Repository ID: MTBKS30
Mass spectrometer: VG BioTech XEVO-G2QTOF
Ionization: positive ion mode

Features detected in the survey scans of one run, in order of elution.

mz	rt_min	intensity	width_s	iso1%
568.208	5.57	3.7e2	1	-
546.207	5.58	9.1e2	0	-
566.214	5.58	7.1e2	4	-
567.222	5.58	5.0e2	2	-
169.975	5.58	4.6e2	1	-
1152.352	5.58	3.5e2	1	-
499.186	5.58	3.2e2	1	-
547.208	5.59	4.7e2	2	-
546.202	5.59	5.3e2	1	-
510.185	5.59	3.9e2	1	-
763.116	5.59	3.5e2	1	-
568.223	5.59	3.2e2	1	-
531.196	5.60	3.4e2	2	-
511.198	5.60	6.0e2	2	-
465.196	5.60	5.5e2	2	-
511.181	5.60	3.4e2	2	-
465.189	5.61	6.9e2	3	-
608.154	5.61	6.3e2	1	58
499.204	5.61	4.1e2	1	-
212.165	5.61	3.6e2	1	-
608.144	5.62	4.3e2	1	-
454.264	5.63	4.7e2	1	-
674.217	5.63	3.8e2	1	-
529.205	5.63	5.2e2	1	-
626.171	5.63	4.8e2	1	-
609.170	5.63	3.1e2	1	-
454.275	5.63	3.1e2	1	-
608.156	5.64	4.9e2	1	-
579.192	5.64	4.5e2	3	-
565.219	5.64	4.4e2	1	-
130.966	5.64	3.4e2	3	-
128.950	5.65	4.2e2	3	-
674.218	5.65	3.3e2	1	-
589.267	5.65	5.2e2	2	-
674.236	5.65	3.5e2	1	-
509.186	5.65	3.1e2	1	-
186.955	5.65	3.1e2	3	-
188.202	5.65	3.3e2	1	-
537.252	5.66	3.3e2	1	-
169.977	5.67	4.3e2	6	-
527.203	5.68	4.7e2	1	-
184.986	5.68	3.3e2	5	-
130.967	5.69	3.8e2	2	-
528.200	5.70	3.9e2	1	-
549.202	5.70	3.7e2	1	-
531.212	5.71	4.9e2	1	-
493.192	5.71	3.9e2	0	-
549.222	5.71	6.1e2	3	-
528.188	5.71	3.2e2	1	-
595.188	5.71	3.5e2	3	-
325.090	5.71	3.1e2	1	-
491.170	5.71	7.7e2	2	-
186.958	5.72	3.1e2	2	-
595.176	5.72	3.4e2	2	-
110.019	5.74	6.5e2	4	-
609.166	5.74	3.2e2	2	-
139.112	5.74	4.9e2	7	-
512.212	5.74	3.9e2	2	-
169.977	5.75	3.6e2	4	-
606.229	5.76	3.6e2	1	-
549.214	5.77	8.7e2	4	-
606.239	5.77	4.6e2	2	-
449.229	5.77	3.6e2	1	-
153.127	5.77	3.4e2	4	-
504.211	5.77	5.3e2	2	38
431.224	5.78	8.1e2	1	32
504.219	5.78	3.9e2	1	-
547.200	5.79	8.6e2	4	-
128.950	5.79	4.5e2	3	-
503.222	5.79	6.1e2	2	-
529.204	5.79	4.0e2	0	-
579.189	5.80	4.7e2	2	-
503.206	5.80	7.4e2	2	-
449.234	5.80	7.3e2	3	-
614.230	5.81	3.7e2	1	-
550.213	5.81	3.1e2	1	-
503.213	5.81	6.6e2	2	-
532.208	5.81	5.2e2	1	-
130.966	5.81	4.1e2	4	-
433.236	5.82	3.2e2	1	-
158.002	5.83	5.7e2	1	-
139.110	5.83	3.6e2	1	-
153.126	5.84	3.6e2	1	-
503.206	5.86	4.5e2	2	-
112.018	5.86	6.4e2	2	-
549.208	5.86	3.8e2	1	-
169.975	5.86	3.3e2	1	-
747.141	5.87	3.7e2	0	-
549.225	5.87	3.9e2	2	-
650.198	5.87	6.9e2	1	-
532.209	5.88	8.3e2	4	37
503.212	5.88	5.2e2	3	-
747.130	5.88	6.3e2	1	-
1119.336	5.88	3.7e2	1	-
527.195	5.89	3.5e2	3	-
563.188	5.89	6.1e2	1	-
1039.400	5.89	3.3e2	1	-
1139.348	5.89	6.7e2	1	-
612.172	5.90	8.6e2	2	21
431.316	5.90	3.5e2	2	-
721.113	5.90	3.2e2	1	-
158.965	5.90	4.1e2	2	-
651.181	5.90	3.2e2	1	-
650.207	5.90	7.0e2	2	-
1120.368	5.90	4.8e2	1	-
537.247	5.90	3.1e2	1	-
612.163	5.91	7.4e2	3	-
747.141	5.91	7.0e2	5	-
1140.364	5.91	4.5e2	2	-
530.206	5.91	4.3e2	1	-
539.211	5.91	3.1e2	1	-
485.220	5.91	4.9e2	1	-
1039.408	5.91	4.3e2	1	-
1120.354	5.91	6.4e2	2	58
1217.317	5.91	5.7e2	1	58
1022.387	5.91	3.8e2	1	-
1021.389	5.91	3.4e2	2	-
459.162	5.92	4.6e2	3	-
1120.333	5.92	4.5e2	2	81
1021.371	5.92	3.4e2	1	-
591.144	5.92	3.4e2	1	30
651.196	5.92	8.0e2	2	-
530.212	5.92	7.3e2	1	-
493.185	5.92	4.0e2	1	-
1121.357	5.92	3.2e2	2	-
1021.403	5.92	3.2e2	1	-
503.215	5.92	4.4e2	1	-
747.128	5.93	4.2e2	1	-
745.141	5.93	3.2e2	2	17
748.141	5.93	3.4e2	1	-
1138.391	5.94	6.8e2	1	-
749.129	5.94	4.6e2	1	-
643.386	5.94	3.9e2	3	64
153.127	5.94	3.8e2	3	-
747.156	5.95	3.6e2	1	-
163.039	5.95	3.5e2	3	-
611.197	5.95	4.9e2	1	-
909.446	5.96	3.9e2	1	-
512.199	5.97	3.4e2	1	-
551.246	5.98	4.8e2	1	-
600.296	5.98	4.4e2	2	41
318.674	5.98	3.1e2	2	-
611.161	5.98	6.0e2	1	-
158.002	5.99	3.8e2	1	-
171.148	6.00	3.2e2	2	-
361.113	6.00	3.3e2	1	-
607.196	6.00	3.2e2	0	41
515.214	6.00	7.6e2	3	34
586.270	6.01	5.1e2	1	-
497.201	6.01	6.3e2	1	-
354.110	6.01	5.4e2	1	43
1077.402	6.01	6.3e2	1	-
662.270	6.01	3.2e2	1	-
418.244	6.01	5.3e2	2	-
361.108	6.01	4.7e2	1	-
1139.487	6.01	4.6e2	2	-
553.236	6.01	4.5e2	3	-
354.113	6.01	4.3e2	2	-
610.268	6.02	9.1e2	2	-
471.274	6.02	3.3e2	3	-
515.206	6.02	8.3e2	2	-
1078.413	6.02	5.9e2	1	53
647.258	6.02	4.7e2	1	-
418.238	6.02	4.1e2	1	-
565.153	6.02	3.9e2	1	45
355.108	6.02	3.2e2	2	-
533.219	6.02	8.5e2	3	-
497.191	6.03	3.2e2	2	-
1139.469	6.03	3.2e2	1	-
399.232	6.03	5.6e2	3	34
545.217	6.03	4.3e2	1	-
611.264	6.03	4.3e2	2	-
553.225	6.03	3.2e2	1	-
1137.514	6.03	3.7e2	1	-
550.199	6.03	3.2e2	1	-
586.263	6.03	4.0e2	1	-
453.265	6.04	8.0e2	3	-
610.278	6.04	3.3e2	1	-
611.265	6.04	5.4e2	1	-
573.251	6.04	3.5e2	2	-
545.213	6.05	5.9e2	2	-
511.185	6.05	8.6e2	2	-
1137.488	6.05	3.5e2	1	-
169.978	6.05	3.2e2	3	-
211.133	6.06	4.8e2	2	-
492.181	6.06	6.8e2	1	-
565.145	6.06	7.2e2	1	-
130.967	6.08	3.7e2	1	-
623.167	6.08	3.2e2	1	37
139.988	6.09	3.1e2	4	-
184.985	6.09	3.2e2	2	-
563.202	6.09	5.5e2	1	44
609.167	6.09	4.1e2	2	25
622.193	6.09	3.8e2	2	-
624.211	6.09	3.8e2	2	-
569.251	6.10	5.0e2	1	-
622.203	6.10	3.2e2	2	-
110.020	6.11	4.9e2	2	-
624.186	6.11	3.8e2	2	-
509.182	6.12	4.2e2	1	49
186.956	6.13	3.7e2	1	-
128.949	6.13	4.7e2	2	-
569.249	6.13	3.5e2	2	-
400.353	6.15	5.7e2	1	-
401.367	6.15	3.1e2	1	-
128.954	6.15	3.3e2	1	-
169.977	6.15	3.2e2	4	-
400.360	6.15	8.5e2	1	-
400.358	6.17	7.9e2	1	-
169.977	6.18	3.2e2	1	-
153.128	6.21	3.5e2	2	-
128.951	6.21	3.2e2	3	-
186.959	6.21	3.3e2	1	-
493.183	6.21	3.5e2	2	-
184.985	6.23	4.2e2	3	-
128.949	6.23	3.9e2	1	-
158.003	6.24	4.4e2	2	-
674.229	6.26	4.2e2	2	-
90.506	6.27	3.5e2	3	-
169.978	6.27	3.8e2	5	-
153.127	6.27	3.6e2	1	-
674.229	6.28	3.2e2	1	-
708.388	6.28	4.8e2	1	-
158.002	6.30	4.9e2	2	-
184.985	6.30	4.3e2	3	-
509.175	6.30	8.7e2	1	-
441.298	6.31	3.7e2	1	-
139.989	6.31	3.2e2	2	-
169.122	6.31	3.1e2	2	-
423.289	6.32	7.8e2	3	-
572.253	6.32	5.1e2	1	-
565.141	6.33	6.0e2	1	-
545.221	6.33	6.7e2	1	-
545.227	6.33	7.8e2	2	-
570.239	6.34	3.2e2	2	-
1070.397	6.34	4.0e2	1	61
572.249	6.34	6.8e2	2	-
545.214	6.34	6.2e2	1	-
111.521	6.34	3.5e2	1	-
565.149	6.35	9.0e2	3	-
511.188	6.35	6.8e2	2	-
566.147	6.36	3.2e2	1	-
184.989	6.36	4.6e2	1	-
545.218	6.36	5.2e2	1	-
572.251	6.36	3.6e2	1	-
128.949	6.37	3.1e2	1	-
707.368	6.37	4.0e2	1	-
545.227	6.37	3.9e2	1	-
153.124	6.38	3.4e2	1	-
186.955	6.38	3.2e2	1	-
565.147	6.38	3.8e2	1	-
90.508	6.38	3.1e2	2	-
447.308	6.39	3.4e2	3	-
531.206	6.40	3.1e2	1	-
465.227	6.41	7.2e2	2	38
169.973	6.41	3.1e2	1	-
139.989	6.42	3.1e2	2	-
153.130	6.42	3.7e2	1	-
565.213	6.43	8.9e2	2	-
110.021	6.43	4.2e2	1	-
186.956	6.43	3.2e2	3	-
158.003	6.43	4.1e2	4	-
153.126	6.44	4.7e2	3	-
130.965	6.44	3.6e2	3	-
415.316	6.44	3.1e2	0	-
184.985	6.44	3.5e2	9	-
1137.549	6.46	6.2e2	1	-
691.220	6.46	3.1e2	1	-
710.384	6.46	3.4e2	1	-
443.312	6.46	4.4e2	1	-
413.304	6.47	5.1e2	2	-
598.221	6.47	3.6e2	1	-
589.210	6.47	3.5e2	1	-
190.959	6.47	3.5e2	1	-
610.352	6.47	3.1e2	1	-
407.295	6.47	4.1e2	3	-
710.392	6.47	3.5e2	1	-
691.231	6.47	3.4e2	1	-
425.306	6.47	4.6e2	2	-
596.228	6.47	3.1e2	1	49
429.300	6.48	6.7e2	3	-
597.733	6.48	4.5e2	2	-
609.380	6.48	3.7e2	1	-
367.123	6.48	3.6e2	1	-
535.247	6.48	7.8e2	1	-
709.367	6.48	6.5e2	1	-
443.318	6.48	4.3e2	1	-
529.183	6.48	8.5e2	3	-
158.000	6.48	3.2e2	2	-
598.231	6.48	5.7e2	1	48
1138.545	6.48	5.5e2	2	-
153.127	6.48	4.0e2	2	13
691.382	6.48	3.9e2	1	-
691.370	6.48	4.2e2	3	33
205.070	6.49	4.0e2	3	-
430.308	6.49	3.2e2	0	-
429.306	6.49	5.0e2	1	-
691.359	6.49	3.7e2	1	37
691.245	6.49	3.4e2	1	-
448.308	6.49	6.8e2	2	-
529.196	6.49	5.4e2	1	30
691.220	6.49	3.3e2	1	-
1137.539	6.50	8.7e2	1	-
535.247	6.50	5.7e2	1	-
529.175	6.50	4.8e2	1	-
1138.512	6.50	4.7e2	1	-
618.309	6.50	3.7e2	0	-
549.217	6.50	3.8e2	1	-
130.966	6.50	3.6e2	2	-
609.363	6.50	7.6e2	1	-
1137.527	6.51	6.9e2	1	-
169.977	6.51	4.1e2	2	-
431.310	6.51	3.2e2	1	-
449.322	6.52	6.0e2	1	-
609.369	6.52	4.6e2	1	-
130.009	6.52	3.2e2	1	-
709.369	6.52	3.1e2	2	-
597.242	6.52	3.1e2	1	-
415.327	6.53	4.9e2	1	-
450.326	6.53	3.1e2	2	-
158.001	6.53	4.0e2	3	-
553.264	6.53	3.9e2	3	-
431.317	6.53	3.4e2	1	-
611.378	6.54	3.9e2	1	33
554.250	6.54	3.4e2	3	-
419.257	6.54	5.4e2	2	-
397.308	6.55	3.9e2	1	-
139.988	6.55	4.1e2	4	-
128.949	6.56	3.3e2	1	-
158.004	6.57	4.5e2	1	-
553.248	6.58	6.8e2	1	-
169.977	6.58	3.5e2	7	-
186.957	6.58	3.1e2	1	-
415.315	6.59	4.1e2	1	-
325.091	6.60	4.6e2	1	-
158.961	6.60	8.8e2	25	-
511.181	6.60	4.5e2	1	-
495.208	6.60	4.1e2	1	-
528.230	6.62	7.0e2	1	-
326.080	6.62	4.6e2	1	-
475.175	6.62	3.4e2	1	-
530.231	6.62	3.6e2	2	-
836.430	6.62	3.1e2	1	-
326.086	6.63	5.1e2	2	-
1021.392	6.63	3.7e2	1	44
529.220	6.63	4.3e2	1	-
535.243	6.63	3.7e2	1	-
325.591	6.63	3.4e2	1	-
529.198	6.63	3.6e2	2	-
496.199	6.63	3.6e2	3	-
556.256	6.63	3.4e2	1	-
130.966	6.64	3.1e2	0	-
333.086	6.64	3.8e2	2	-
449.196	6.64	8.3e2	2	21
449.328	6.64	6.7e2	3	-
90.505	6.64	4.0e2	1	-
513.211	6.65	3.3e2	1	-
529.227	6.65	4.6e2	1	-
535.236	6.65	6.4e2	4	-
447.312	6.65	5.9e2	3	-
549.161	6.66	4.2e2	1	-
449.200	6.66	3.1e2	1	-
325.083	6.66	3.6e2	1	-
836.431	6.67	3.9e2	3	-
528.207	6.68	4.6e2	1	23
600.301	6.68	4.3e2	1	-
494.178	6.68	4.2e2	1	-
130.966	6.68	3.3e2	1	-
111.521	6.69	3.7e2	1	-
447.308	6.69	3.8e2	1	-
599.228	6.70	3.5e2	1	-
612.391	6.70	4.6e2	1	-
187.062	6.70	5.9e2	1	-
977.486	6.71	4.5e2	2	-
529.169	6.71	3.1e2	1	-
367.118	6.71	5.3e2	1	-
691.242	6.71	4.7e2	1	-
184.986	6.71	3.8e2	2	-
529.178	6.71	7.0e2	2	20
205.071	6.72	9.0e2	3	-
1140.576	6.72	7.2e2	1	69
127.039	6.72	7.2e2	2	-
589.250	6.72	5.1e2	2	29
169.974	6.72	3.1e2	1	-
367.125	6.72	6.7e2	1	-
493.182	6.72	4.2e2	1	-
691.228	6.73	6.4e2	2	-
597.243	6.73	6.4e2	2	-
451.322	6.73	3.2e2	1	-
187.059	6.73	6.9e2	3	16
691.242	6.73	5.0e2	1	-
1141.547	6.73	3.5e2	2	-
589.257	6.73	5.8e2	1	-
1156.562	6.73	3.6e2	2	-
612.401	6.73	4.5e2	1	-
367.121	6.74	4.4e2	1	-
158.000	6.74	3.1e2	2	-
527.188	6.74	3.1e2	2	-
597.235	6.74	6.5e2	1	-
169.978	6.75	3.7e2	0	-
